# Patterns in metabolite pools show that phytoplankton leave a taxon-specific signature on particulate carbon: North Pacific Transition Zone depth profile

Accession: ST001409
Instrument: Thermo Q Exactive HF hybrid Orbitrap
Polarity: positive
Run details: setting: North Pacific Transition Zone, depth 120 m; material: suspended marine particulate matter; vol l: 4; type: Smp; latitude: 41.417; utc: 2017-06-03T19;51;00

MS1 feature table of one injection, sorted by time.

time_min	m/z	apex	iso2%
0.08	210.059	1.8e5	-
0.08	228.069	1.5e5	-
0.08	170.027	8.3e4	-
0.08	230.085	5.5e4	-
0.08	226.053	3.7e4	-
0.10	143.107	1.6e5	-
0.10	127.076	1.6e5	-
0.10	141.091	1.1e5	-
0.10	239.150	1.0e5	-
0.10	102.055	9.4e4	-
0.10	155.107	9.1e4	-
0.10	169.122	6.5e4	-
0.10	149.060	6.2e4	-
0.10	103.051	4.8e4	-
0.10	219.048	4.8e4	-
0.10	108.045	4.4e4	-
0.10	223.096	4.3e4	-
0.10	157.086	3.8e4	-
0.10	183.102	3.1e4	-
0.12	72.045	1.9e5	-
0.12	138.066	1.8e5	-
0.12	107.061	1.5e5	-
0.12	100.040	1.4e5	-
0.12	115.050	1.3e5	-
0.12	123.055	8.2e4	-
0.12	93.022	6.6e4	-
0.12	66.035	4.4e4	-
0.14	124.041	2.1e5	-
0.14	266.955	2.0e5	-
0.14	96.081	1.7e5	-
0.14	98.097	1.6e5	-
0.14	73.077	8.0e4	-
0.14	126.055	6.3e4	-
0.14	397.166	6.1e4	-
0.14	100.051	5.6e4	-
0.14	97.992	4.9e4	-
0.14	183.113	3.4e4	-
0.15	334.002	8.5e4	-
0.15	132.138	7.7e4	-
0.15	89.035	7.4e4	-
0.15	259.148	7.2e4	-
0.17	124.041	1.3e5	-
0.17	272.970	9.6e4	-
0.17	226.107	3.9e4	-
0.17	256.263	3.9e4	-
0.17	187.097	3.6e4	-
0.17	280.169	3.1e4	-
0.17	283.165	3.1e4	-
0.18	398.994	8.8e4	-
0.18	166.046	7.7e4	-
0.18	164.093	4.0e4	-
0.18	362.067	3.3e4	-
0.18	284.295	3.3e4	-
0.22	167.101	3.0e4	-
0.23	384.978	3.0e4	-
0.25	122.060	7.0e4	-
0.25	62.982	3.1e4	-
0.28	194.093	3.7e4	-
0.29	106.065	4.5e4	-
0.29	318.170	3.8e4	-
0.29	128.954	3.6e4	-
0.31	130.065	9.6e4	-
0.31	136.076	6.9e4	-
0.31	154.086	3.1e4	-
0.32	60.056	3.4e4	-
0.36	116.107	1.8e5	-
0.36	122.547	3.3e4	-
0.39	60.081	7.7e4	-
0.39	226.180	3.7e4	-
0.39	208.108	3.5e4	-
0.39	270.279	3.0e4	-
0.40	122.097	6.0e4	-
0.40	149.117	4.3e4	-
0.40	288.144	3.7e4	-
0.40	166.117	3.4e4	-
0.40	161.082	3.0e4	-
0.42	95.069	5.3e4	-
0.42	536.165	4.4e4	-
0.42	167.107	3.0e4	-
0.43	152.071	3.6e4	-
0.43	206.129	3.5e4	-
0.43	242.284	3.1e4	-
0.43	233.140	3.0e4	-
0.45	354.051	5.0e4	-
0.45	251.985	3.7e4	-
0.45	227.559	3.4e4	-
0.45	165.139	3.1e4	-
0.49	120.081	3.0e4	-
0.51	108.081	1.4e5	-
0.51	229.118	5.0e4	-
0.51	144.102	4.2e4	-
0.51	241.003	3.8e4	-
0.52	284.295	3.4e4	-
0.52	113.084	3.4e4	-
0.52	357.967	3.3e4	-
0.54	313.143	4.8e4	-
0.54	115.095	3.6e4	-
0.55	238.914	3.5e4	-
0.55	115.557	3.0e4	-
0.57	209.128	3.0e4	-
